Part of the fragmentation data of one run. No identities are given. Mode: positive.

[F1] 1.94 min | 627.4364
strong (>30%): 325.2126 627.4358
medium (5-30%): 510.3585

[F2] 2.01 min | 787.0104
strong (>30%): 532.3398 787.0139
medium (5-30%): 473.2649 510.3604

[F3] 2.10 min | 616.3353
strong (>30%): 616.3423
medium (5-30%): 86.0713 557.1578
weak (<5%): 86.0968 119.0909 327.1976 338.2344 416.2528 417.2547 498.1607 515.2917 534.3477 556.3314 557.1812 581.2736 581.4158 581.5101 598.4709

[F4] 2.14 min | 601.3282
strong (>30%): 601.3267
medium (5-30%): 71.0612
weak (<5%): 119.0842 345.2135 531.2792 583.4719

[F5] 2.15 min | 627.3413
strong (>30%): 97.0755 627.3471
medium (5-30%): 139.1213
weak (<5%): 59.0627 567.2725 567.3830 586.2795 610.2002 610.2803

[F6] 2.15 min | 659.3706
strong (>30%): 129.1012 659.3742
medium (5-30%): 87.0571 171.1510 599.3029 599.3278
weak (<5%): 133.0835 170.1231 403.2706 460.2889 553.2397 599.2542 599.4265 623.3658

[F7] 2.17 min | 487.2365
strong (>30%): 487.2366
medium (5-30%): 217.0987 235.1079 281.0701
weak (<5%): 133.0393 151.0499 406.3421 427.2155 431.1746 443.3386 469.2188 470.3936

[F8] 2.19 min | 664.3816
strong (>30%): 647.3598 664.3877
medium (5-30%): 535.2333
weak (<5%): 259.1740 295.1186 517.2097 517.2361 527.3074 573.2914 591.2791

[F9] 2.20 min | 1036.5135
strong (>30%): 531.2732 548.3026 1036.5181
medium (5-30%): 397.1979 547.2683
weak (<5%): 532.2770

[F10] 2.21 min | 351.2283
strong (>30%): 351.2276
medium (5-30%): 151.0966 152.1011 310.1716 334.3031
weak (<5%): 89.0610 90.0657 133.0876 308.1467

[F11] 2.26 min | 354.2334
strong (>30%): 295.1947
medium (5-30%): 296.1967 336.2162 354.2336

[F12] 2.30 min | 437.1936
strong (>30%): 295.1952 377.1987 437.1940
medium (5-30%): 261.0471 336.2233 355.2151 377.1254 396.2439 419.3556
weak (<5%): 217.0565 395.2053

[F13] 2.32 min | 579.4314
strong (>30%): 301.1411
medium (5-30%): 301.2118 579.4302

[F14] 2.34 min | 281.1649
strong (>30%): 149.0224 150.0251 151.0282
medium (5-30%): 205.0847 206.0897 207.0921 281.1663
weak (<5%): 121.0290 122.0312

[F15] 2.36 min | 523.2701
strong (>30%): 523.2738
medium (5-30%): 59.0622 403.2118 487.4043 505.4227
weak (<5%): 184.0763 225.0775 235.1457 237.1841 327.1985 389.3466 391.3404 463.1573 463.2280 463.2514 469.3976 487.4382 505.3467

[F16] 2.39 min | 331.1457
strong (>30%): 220.1253 235.1474 331.1483
medium (5-30%): 91.0529 149.0213 150.0285 205.0978 206.0896 208.1238 225.0664 236.1178 237.1646 251.1415 314.1492
weak (<5%): 92.0555 223.1451 234.1382 282.2610

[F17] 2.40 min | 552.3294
strong (>30%): 88.1140 184.0729 223.1788 449.2613 455.1288 476.2168 496.3391 511.2065 517.3400 517.4299 535.2829 535.3895
medium (5-30%): 59.0626 281.1298 476.2430 494.2417 494.3569 499.4120

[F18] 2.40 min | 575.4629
strong (>30%): 279.1569 546.3561 557.4632 575.4680
medium (5-30%): 149.0229 205.0843 206.0894 280.1626 487.2745
weak (<5%): 150.0211 150.0345 279.2292 427.2417 515.3243 515.3531 521.4301 540.4183 543.4003

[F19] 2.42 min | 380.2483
strong (>30%): 321.2106 339.1798
medium (5-30%): 102.1290 170.9933 185.0134 322.2145 339.2058 380.2528
weak (<5%): 251.0424

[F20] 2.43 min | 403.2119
strong (>30%): 321.2093 403.2163
medium (5-30%): 343.2008 362.2388

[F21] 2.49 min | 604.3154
strong (>30%): 604.3152
medium (5-30%): 321.2085 322.2122 546.3517
weak (<5%): 340.2238 487.2775 602.3970

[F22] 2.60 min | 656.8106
strong (>30%): 581.2444 583.2470 637.3078 639.3133 656.8092
medium (5-30%): 525.1788 527.1884 582.2452 640.3165 654.3386
weak (<5%): 648.3042

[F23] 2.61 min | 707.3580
strong (>30%): 707.3595
medium (5-30%): 71.0611 659.2837
weak (<5%): 177.1340 327.2181 429.2359 581.2412 587.4952 647.4017 654.3506

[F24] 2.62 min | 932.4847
strong (>30%): 637.3073 654.3342
medium (5-30%): 581.2460 932.4893

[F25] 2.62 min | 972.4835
strong (>30%): 637.3054 654.3320 972.4844
medium (5-30%): 581.2432 638.3063

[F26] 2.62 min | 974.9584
strong (>30%): 637.3069 659.2877 974.9642
medium (5-30%): 581.2466 638.3069 654.3265 660.2966
weak (<5%): 639.3167 966.4529

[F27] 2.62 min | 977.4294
strong (>30%): 659.2865 977.4411
medium (5-30%): 660.2901

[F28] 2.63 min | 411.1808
strong (>30%): 310.2130 411.1805
medium (5-30%): 59.0617 128.9601 133.0641 197.1334 243.1019 309.2137 310.1817 310.2311 369.1227 393.3419 393.3737 394.3341 394.3657
weak (<5%): 133.0783 135.0865 195.1186

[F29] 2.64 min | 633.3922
strong (>30%): 633.3940
medium (5-30%): 59.0630 102.1260 103.0869 103.1299 531.2829 555.1385 573.2919 615.1399 616.1485
weak (<5%): 219.1420 355.2169 532.2717 573.2778 573.3445 616.1923

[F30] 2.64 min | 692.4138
strong (>30%): 675.3910 692.4193
medium (5-30%): 119.0862 545.2473 563.2549
weak (<5%): 295.1211

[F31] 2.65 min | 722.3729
strong (>30%): 722.3782
medium (5-30%): 86.0708 662.2772
weak (<5%): 86.0939 86.1020 179.1050 180.1184 219.1721 220.1737 637.3094 659.2769 660.2848 662.2990 662.3337 662.4808 664.4149 692.2816 705.5296

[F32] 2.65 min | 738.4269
strong (>30%): 738.4198
medium (5-30%): 102.1281 581.2466 637.3071
weak (<5%): 102.0912 525.1844

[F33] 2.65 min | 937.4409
strong (>30%): 301.1412 659.2899 937.4405

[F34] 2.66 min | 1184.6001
strong (>30%): 531.2755 1184.6061
medium (5-30%): 548.3013 637.3041
weak (<5%): 397.2019 654.3318

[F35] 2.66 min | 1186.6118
strong (>30%): 531.2777 532.2786 533.2807 1186.6067
medium (5-30%): 549.3060 638.3105
weak (<5%): 397.2012 398.2029 548.3093 550.3083 637.3101 639.3135 655.3367

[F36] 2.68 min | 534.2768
strong (>30%): 534.2819
medium (5-30%): 119.0861 120.0871 121.0953 133.0644 134.0669 237.1531 238.1625 474.2105 499.3835 517.2578 517.3364
weak (<5%): 264.1342 265.1290 399.2057 400.1976 439.1342 457.2711

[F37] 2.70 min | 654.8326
strong (>30%): 581.2440 637.3065 638.3104
medium (5-30%): 525.1814 582.2449

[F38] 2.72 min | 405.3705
strong (>30%): 405.3690
medium (5-30%): 59.0630
weak (<5%): 95.0887 149.0251 191.1452 209.1149 293.2475 307.2727 347.2256 387.3157 387.3557 388.1759

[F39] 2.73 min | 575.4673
strong (>30%): 149.0218 279.1580 280.1617 575.4691
medium (5-30%): 150.0280 205.0856 206.0896 389.3477 433.1510 515.3407 539.4496 557.4330 557.4598
weak (<5%): 296.1830 297.1937 387.3540 461.3639 531.2765

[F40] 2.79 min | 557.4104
strong (>30%): 557.4175
medium (5-30%): 540.2615 548.8979
weak (<5%): 59.0615 89.0581 133.0848 159.0772 177.1109 219.1739 279.0931 357.3411 428.2603 436.7733 495.3270 522.4261 540.3754 540.4230 549.3912

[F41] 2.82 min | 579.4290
strong (>30%): 301.1404
medium (5-30%): 561.4844 579.4265

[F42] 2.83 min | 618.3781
strong (>30%): 618.3734
medium (5-30%): 88.1122
weak (<5%): 338.2364 531.2756

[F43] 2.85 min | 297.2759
strong (>30%): 149.0229 150.0260 280.1636
medium (5-30%): 205.0844 206.0891
weak (<5%): 121.0293

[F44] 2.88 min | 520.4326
strong (>30%): 503.4096
medium (5-30%): 223.1711 279.2324 391.2846 457.4003 467.3908 485.4010
weak (<5%): 239.1583 503.3012

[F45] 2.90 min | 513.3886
strong (>30%): 504.8774 513.3879
medium (5-30%): 89.0602 133.0854 177.1118 240.2324
weak (<5%): 59.0618 221.1401 235.0932 313.3032 357.3225 392.7465 496.3534 496.3796 496.4100 503.3134 504.9031 505.3795

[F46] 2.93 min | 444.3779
strong (>30%): 444.3799
medium (5-30%): 59.0630 363.3573 381.3711 391.3555 408.3932 409.3661 426.3705 427.3778
weak (<5%): 102.1295 185.1201 281.2486 281.2952 284.2666 345.3616 395.3183 395.3384 427.3358

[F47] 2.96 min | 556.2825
strong (>30%): 539.2553
medium (5-30%): 159.0791 231.0773 357.0678 371.1001 373.1003 483.1916
weak (<5%): 371.2266

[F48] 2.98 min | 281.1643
strong (>30%): 149.0227 150.0261 151.0284
medium (5-30%): 123.0324 206.0889 207.0910 281.1644
weak (<5%): 122.0315

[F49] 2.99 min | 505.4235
strong (>30%): 505.4264
medium (5-30%): 445.4237 469.3893 469.4195 487.4275
weak (<5%): 59.0631 119.0303 159.1192 237.1818 371.3454 392.2872 487.4065

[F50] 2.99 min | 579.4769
strong (>30%): 301.1416

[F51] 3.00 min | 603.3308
strong (>30%): 603.3348
medium (5-30%): 435.1682
weak (<5%): 59.0616 71.0617 183.0375 228.9926 229.0068 323.2826 325.2683 379.1113 543.2385 543.3758 545.2593 545.2872 545.3047 549.3646 585.4854 601.4031

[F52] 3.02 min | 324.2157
strong (>30%): 149.0220 279.1592 324.2195
medium (5-30%): 69.0683 95.0851 121.0252 133.0997 205.0834 205.0961 222.9778 307.2364

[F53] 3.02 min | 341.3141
strong (>30%): 59.0627 301.1397 341.3120
medium (5-30%): 67.0545 85.0617 152.0617 152.0767 153.0791 198.1132 214.9482 240.1354 280.9194 301.1591
weak (<5%): 142.0497

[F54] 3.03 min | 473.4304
strong (>30%): 59.0634 88.1118 438.3640
medium (5-30%): 413.2452 414.2716 420.3991

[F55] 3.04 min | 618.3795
strong (>30%): 618.3806
medium (5-30%): 88.1125 531.2770
weak (<5%): 88.0714 397.1941 435.1591 545.2950 573.3234

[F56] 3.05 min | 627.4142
strong (>30%): 219.1749 627.4216
medium (5-30%): 434.3840 610.4096
weak (<5%): 610.3491

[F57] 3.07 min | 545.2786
strong (>30%): 229.0034 435.1681 545.2799
medium (5-30%): 183.0417 361.1166 379.1048 527.3864

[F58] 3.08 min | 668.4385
strong (>30%): 668.4324
medium (5-30%): 59.0620 59.0716 608.1978 651.3147 651.4678
weak (<5%): 175.1470 307.1180 309.2055 608.3806 632.3495 651.5291

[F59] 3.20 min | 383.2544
strong (>30%): 323.2267 383.2560
weak (<5%): 301.1439

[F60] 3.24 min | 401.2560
strong (>30%): 323.2227 341.0929 383.2499 383.2706
medium (5-30%): 59.0611 227.1883 352.3000 365.3182 366.3387
weak (<5%): 123.0537 133.1070 159.1158 311.2938 360.2213

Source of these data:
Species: Homo sapiens
Method: reversed-phase LC-MS positive mode QTOF
Material: plasma
Clinical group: diabetic
Neuropathy: absent
Project: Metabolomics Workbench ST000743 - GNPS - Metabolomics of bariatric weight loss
